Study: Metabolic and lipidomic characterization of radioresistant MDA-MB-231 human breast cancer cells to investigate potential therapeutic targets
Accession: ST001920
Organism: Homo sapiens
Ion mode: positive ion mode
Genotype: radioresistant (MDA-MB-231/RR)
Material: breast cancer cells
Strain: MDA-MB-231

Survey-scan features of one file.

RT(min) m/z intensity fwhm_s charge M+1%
1.53 626.6 2.4e4 2 - -
1.53 823.3 2.3e4 6 - -
1.53 708.0 1.9e4 1 - -
1.53 485.1 1.9e4 3 - -
1.53 811.7 2.4e4 3 - -
1.53 986.2 2.3e4 5 1 65
1.53 1053.7 2.0e4 2 - -
1.53 1037.8 2.0e4 1 - -
1.53 1040.6 1.9e4 2 - -
1.53 796.6 2.7e4 11 - -
1.53 508.4 2.6e4 2 - -
1.53 685.1 2.3e4 7 - -
1.53 840.1 1.9e4 5 1 79
1.54 817.0 3.3e4 7 - -
1.54 1036.5 3.1e4 3 - -
1.54 832.6 3.0e4 3 1 80
1.54 590.6 2.6e4 11 - -
1.54 789.7 2.6e4 6 - -
1.54 775.7 2.4e4 12 - -
1.54 537.2 2.3e4 2 - -
1.54 826.1 2.3e4 5 1 79
1.54 835.1 2.2e4 2 - -
1.54 812.4 2.2e4 6 - -
1.54 600.7 2.2e4 5 - -
1.54 730.4 2.1e4 5 - -
1.54 504.6 2.1e4 4 - -
1.54 1056.6 1.9e4 2 - -
1.54 985.0 3.3e4 7 - -
1.54 586.0 2.7e4 1 - -
1.54 608.1 2.6e4 5 - -
1.54 1070.6 2.2e4 1 - -
1.54 766.3 2.1e4 3 - -
1.54 625.3 2.1e4 2 - -
1.54 984.7 2.1e4 6 - -
1.54 1028.6 2.0e4 1 1 70
1.54 1041.5 1.9e4 4 - -
1.54 758.2 3.5e4 6 - -
1.54 783.5 2.8e4 7 - -
1.54 703.4 2.7e4 2 - -
1.54 825.9 2.7e4 14 1 66
